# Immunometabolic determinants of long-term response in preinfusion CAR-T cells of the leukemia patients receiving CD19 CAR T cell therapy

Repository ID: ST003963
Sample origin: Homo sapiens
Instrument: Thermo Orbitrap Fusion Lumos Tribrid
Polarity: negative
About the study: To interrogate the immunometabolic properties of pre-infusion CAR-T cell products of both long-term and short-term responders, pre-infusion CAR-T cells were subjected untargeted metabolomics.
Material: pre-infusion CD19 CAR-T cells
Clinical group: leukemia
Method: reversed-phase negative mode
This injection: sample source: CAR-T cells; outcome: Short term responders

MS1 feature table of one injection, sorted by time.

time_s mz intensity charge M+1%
743 159.8605 1.4e5 - -
743 161.8503 1.1e5 - -
743 183.8350 7.1e4 - -
743 177.8454 6.4e4 - -
743 189.8701 5.9e4 - -
743 227.8945 5.8e4 - -
744 193.8164 2.2e5 - -
744 201.8041 1.4e5 - -
744 201.8075 1.2e5 - -
744 119.9473 9.0e4 - -
744 441.6823 5.1e4 - -
744 203.8433 4.9e4 - -
744 163.8474 1.1e5 - -
745 215.8686 3.1e5 - -
745 187.8615 2.7e5 - -
745 189.8585 1.7e5 - -
745 225.9269 1.6e5 - -
745 209.9491 1.2e5 - -
745 159.8790 6.2e4 - -
745 208.9360 5.5e4 - -
746 222.8302 2.8e5 - -
746 224.8272 2.6e5 - -
746 249.8491 1.0e5 - -
746 232.8590 9.7e4 - -
746 226.8243 8.4e4 - -
746 122.8944 7.8e4 - -
746 251.8462 6.9e4 - -
746 214.8801 3.5e5 - -
746 241.8992 3.2e5 - -
746 245.8950 2.3e5 - -
746 252.9165 1.6e5 - -
746 216.8773 9.2e4 - -
746 207.9182 8.3e4 - -
746 186.8980 7.2e4 - -
746 242.8877 6.5e4 - -
746 234.8560 6.2e4 - -
746 259.8779 5.7e4 - -
746 224.9090 5.3e4 - -
747 191.9467 9.3e4 - -
748 273.8274 1.6e5 - -
748 275.8244 1.6e5 - -
748 277.8214 4.9e4 - -
748 180.0339 1.7e5 1 7
748 111.0202 1.0e5 - -
749 106.0412 7.8e4 - -
751 126.9052 1.4e5 - -
751 197.9641 7.3e4 - -
752 111.0201 1.1e5 - -
752 109.0409 8.4e4 - -
753 239.9031 7.3e4 - -
753 178.9781 9.1e4 - -
753 135.9022 4.9e4 - -
754 233.9309 7.1e4 - -
755 209.9267 5.2e4 - -
755 352.8539 7.6e4 - -
755 307.8562 7.0e4 - -
755 420.8413 5.6e4 1 14
758 111.0201 1.3e5 - -
758 137.0358 7.7e4 - -
759 117.0195 7.8e4 - -
759 141.0307 7.7e4 - -
759 128.0354 1.1e5 - -
759 125.0358 7.3e4 - -
760 135.0508 7.4e4 - -
760 116.0354 6.4e4 - -
762 173.9264 5.7e4 - -
762 122.0249 8.7e4 - -
762 129.0195 7.0e4 1 7
763 126.9052 3.0e5 - -
763 127.0151 7.8e4 - -
763 135.0507 7.6e4 - -
763 116.9831 5.1e4 - -
767 146.9661 2.4e5 - -
767 231.9317 1.5e5 - -
767 178.9780 1.0e5 - -
767 202.1023 5.0e4 - -
768 180.9736 1.1e5 - -
768 206.9720 9.2e4 - -
768 221.8424 5.0e4 - -
768 202.0571 8.2e4 - -
768 207.0505 5.2e4 - -
769 161.0458 1.1e5 - -
769 127.8703 8.9e4 - -
769 201.6828 5.2e4 - -
769 145.9310 3.8e5 - -
769 202.0993 5.5e4 - -
770 209.9267 5.9e4 - -
771 111.0201 1.2e5 - -
771 135.0507 8.6e4 - -
772 125.8733 1.5e5 - -
772 201.6858 5.5e4 - -
773 126.9052 1.7e5 - -
773 219.8455 6.7e4 - -
775 239.9030 1.0e5 - -
775 129.9759 7.6e4 - -
776 217.8655 2.2e5 - -
777 131.0352 7.7e4 - -
777 129.0195 7.2e4 - -
779 158.9788 9.0e4 - -
779 159.8603 6.9e4 - -
779 111.0201 1.2e5 - -
781 420.8413 8.0e4 - -
782 233.9309 9.2e4 - -
783 229.8744 5.9e4 - -
783 126.9052 1.6e5 - -
783 111.0201 1.2e5 - -
783 128.0354 1.1e5 - -
786 215.8685 3.3e5 - -
787 135.9021 7.2e4 - -
788 123.9466 1.0e5 - -
788 157.8632 9.9e4 - -
788 257.9137 5.3e4 - -
789 111.0201 1.1e5 - -
789 201.6829 5.5e4 - -
789 202.0517 5.3e4 - -
793 111.0201 1.0e5 - -
794 227.8944 7.9e4 - -
794 127.8704 9.7e4 - -
795 252.9163 5.2e4 - -
796 111.0201 1.1e5 - -
798 202.0550 6.1e4 - -
798 225.8974 2.4e5 - -
798 197.9034 7.4e4 - -
798 236.9291 6.4e4 - -
799 131.0351 8.0e4 - -
799 285.9087 5.5e4 - -
802 111.0201 1.0e5 - -
807 352.8538 1.2e5 - -
809 117.0194 8.6e4 - -
809 126.9051 1.4e5 - -
813 131.0351 8.2e4 - -
814 126.9051 1.3e5 - -
816 202.0580 9.8e4 - -
817 126.9051 1.2e5 - -
818 111.0201 1.0e5 - -
819 117.0194 8.6e4 - -
820 122.0249 1.1e5 - -
823 111.0201 1.0e5 1 6
824 126.9051 1.2e5 - -
824 122.0249 1.1e5 - -
824 117.0194 9.1e4 - -
827 111.0201 1.0e5 - -
827 135.0507 8.5e4 - -
831 202.0577 1.3e5 - -
832 127.0150 9.6e4 - -
833 111.0201 1.0e5 - -
836 111.0201 1.1e5 1 6
837 126.9051 1.3e5 - -
837 131.0351 8.3e4 - -
838 122.0249 1.1e5 - -
840 128.0354 9.9e4 - -
844 111.0201 1.0e5 - -
846 122.0248 1.1e5 - -
847 112.9993 2.2e5 - -
850 126.9051 1.2e5 - -
850 122.0248 1.0e5 - -
851 202.0579 1.3e5 - -
853 126.9051 1.1e5 - -
854 151.0709 3.0e5 - -
854 111.0201 9.9e4 - -
854 128.0354 9.8e4 - -
854 202.0550 7.6e4 - -
855 123.9465 1.0e5 - -
855 145.0508 7.4e4 - -
855 117.0194 9.0e4 - -
859 122.0248 1.1e5 - -
859 116.0354 6.0e4 - -
859 126.9051 1.2e5 - -
859 132.8680 5.2e4 - -
861 131.0351 8.7e4 - -
861 135.0507 8.4e4 - -
861 111.0201 1.1e5 - -
865 117.0194 9.4e4 - -
865 202.0575 6.7e4 - -
865 127.0150 9.9e4 - -
867 121.0446 9.9e4 - -
868 202.0901 1.4e5 - -
869 111.0201 1.0e5 - -
870 202.0563 9.0e4 - -
872 122.0248 1.1e5 - -
873 126.9051 1.1e5 - -
873 111.0201 1.0e5 - -
873 202.0580 7.5e4 - -
874 202.0930 1.2e5 - -
875 123.9466 9.8e4 - -
875 127.0150 9.8e4 - -
875 121.0296 6.1e4 - -
876 122.0248 1.1e5 - -
877 126.9051 1.1e5 - -
877 197.8909 5.0e4 - -
878 111.0201 1.1e5 - -
878 180.8998 9.4e4 - -
879 122.0249 1.0e5 - -
880 111.0201 9.7e4 - -
881 126.9051 1.1e5 - -
881 164.8363 6.8e4 - -
882 170.8711 7.0e4 - -
882 126.8811 6.0e4 - -
882 159.0665 4.9e4 - -
882 127.0150 9.9e4 - -
884 117.0194 9.3e4 - -
885 102.9489 8.9e4 - -
885 136.9099 5.5e4 - -
886 160.8423 2.4e5 - -
886 111.0201 9.8e4 - -
887 394.8908 6.7e4 - -
889 187.8613 1.3e5 - -
889 117.0194 9.4e4 - -
889 129.0195 8.0e4 - -
889 189.8583 8.4e4 - -
890 198.9375 2.3e5 - -
890 375.8436 4.9e4 - -
891 151.0709 3.0e5 - -
891 258.9158 7.4e4 - -
892 202.0551 4.9e4 - -
892 162.8393 2.3e5 - -
892 128.0354 1.0e5 - -
893 307.8561 1.3e5 - -
893 111.0201 1.0e5 - -
893 135.0507 7.9e4 - -
893 132.8680 5.8e4 - -
893 202.0573 1.1e5 - -
893 326.9034 5.6e4 - -
895 201.6846 6.3e4 - -
